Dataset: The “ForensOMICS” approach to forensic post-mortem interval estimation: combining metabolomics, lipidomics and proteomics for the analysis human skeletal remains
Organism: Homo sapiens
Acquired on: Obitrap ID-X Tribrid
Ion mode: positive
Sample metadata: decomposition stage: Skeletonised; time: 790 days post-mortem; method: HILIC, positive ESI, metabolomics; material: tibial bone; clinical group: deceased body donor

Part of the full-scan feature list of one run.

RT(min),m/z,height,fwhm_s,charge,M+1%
6.05,332.3307,6.6e4,7,-,-
6.10,231.1698,1.8e5,6,-,-
6.10,800.0580,1.3e5,15,-,-
6.11,239.1021,2.9e5,12,-,-
6.11,709.4440,2.6e5,4,-,-
6.11,252.0949,2.4e5,9,-,-
6.11,777.5432,2.2e5,4,-,-
6.11,548.7270,1.8e5,4,-,-
6.11,772.6134,1.6e5,4,-,-
6.11,775.9853,1.5e5,3,-,-
6.11,753.9719,1.3e5,21,-,-
6.11,696.4366,1.2e5,4,-,-
6.11,553.7244,1.2e5,4,-,-
6.11,756.5334,1.1e5,4,-,-
6.11,836.5882,1.1e5,3,-,-
6.11,211.1073,1.0e5,16,-,-
6.11,861.6684,1.0e5,3,-,-
6.11,524.7080,9.5e4,3,-,-
6.11,964.7121,9.2e4,4,-,-
6.11,880.6143,8.2e4,9,-,-
6.11,230.1130,7.9e4,8,-,-
6.11,415.2914,7.9e4,6,-,-
6.11,327.1656,7.8e4,8,-,-
6.11,349.1830,7.7e4,4,-,-
6.11,437.2355,7.2e4,9,-,-
6.11,338.1815,7.0e4,4,-,-
6.11,364.1597,6.8e4,2,-,-
6.11,297.1164,6.5e4,11,-,-
6.11,627.1006,6.4e4,8,-,-
6.12,228.1701,1.5e5,7,-,-
6.12,426.2346,1.0e5,10,-,-
6.13,151.0862,2.9e5,7,1,10
6.13,331.1605,6.4e4,7,-,-
6.14,384.1878,1.9e5,8,1,16
6.15,406.1695,1.6e5,7,-,-
6.15,148.1076,9.1e4,9,-,-
6.16,201.0978,1.3e5,6,-,-
6.17,131.0941,2.5e5,9,-,-
6.17,428.2136,8.4e4,10,-,-
6.19,149.1281,7.8e4,5,-,-
6.19,597.7503,7.0e4,8,-,-
6.20,130.1039,1.3e5,8,-,-
6.20,290.1162,7.3e4,5,-,-
6.20,301.1864,7.1e4,14,-,-
6.20,132.1013,6.4e4,9,-,-
6.21,196.0688,1.1e5,6,-,-
6.21,279.1139,7.1e4,11,-,-
6.22,880.1125,9.6e4,17,-,-
6.22,349.1831,9.3e4,6,-,-
6.23,254.1130,2.7e5,7,-,-
6.23,271.1395,2.2e5,8,-,-
6.23,330.1654,1.5e5,9,-,-
6.23,622.1038,1.0e5,6,-,-
6.24,293.1214,2.6e5,7,1,13
6.24,486.2011,1.1e5,9,-,-
6.24,464.6335,7.0e4,10,-,-
6.26,258.1443,2.9e5,6,1,12
6.26,187.1549,1.3e5,6,-,-
6.26,197.1393,1.2e5,6,-,-
6.29,155.0536,2.2e5,6,-,-
6.29,183.0873,7.4e4,6,-,-
6.30,272.2076,8.2e4,6,-,-
6.31,242.1131,1.1e5,19,-,-
6.39,549.2659,2.9e5,6,1,29
6.39,412.2190,1.9e5,5,-,-
6.39,434.2007,1.2e5,5,-,-
6.39,555.3526,1.1e5,29,-,-
6.39,577.8676,9.9e4,13,-,-
6.39,567.6951,9.0e4,10,-,-
6.39,539.3832,8.5e4,3,-,-
6.39,228.0975,7.4e4,7,-,-
6.39,413.2147,7.4e4,6,-,-
6.39,569.3038,7.1e4,7,-,-
6.40,493.6498,2.1e5,29,-,-
6.40,160.1078,2.0e5,5,-,-
6.40,842.0240,1.2e5,6,-,-
6.40,129.1020,1.1e5,5,-,-
6.40,511.3266,1.0e5,25,-,-
6.40,454.2771,9.5e4,5,-,-
6.40,489.3139,9.4e4,22,-,-
6.40,863.5355,9.4e4,6,1,48
6.40,155.0812,9.1e4,6,-,-
6.40,464.2990,8.8e4,11,-,-
6.40,433.2834,8.7e4,27,-,-
6.40,553.0196,8.3e4,23,-,-
6.40,644.4081,7.6e4,29,-,-
6.40,565.3604,7.6e4,16,-,-
6.40,824.5357,6.8e4,4,-,-
6.44,243.1447,1.2e5,6,-,-
6.44,199.1186,1.0e5,7,-,-
6.45,712.3291,1.3e5,5,1,42
6.46,410.7877,1.4e5,3,-,-
6.46,354.1770,9.7e4,8,-,-
6.46,428.7981,9.7e4,2,-,-
6.48,508.3248,2.4e5,27,-,-
6.48,328.1609,2.2e5,7,1,18
6.48,350.1432,1.6e5,7,-,-
6.48,478.9743,1.5e5,18,-,-
6.48,493.9842,1.3e5,30,-,-
6.48,695.3709,9.1e4,4,-,-
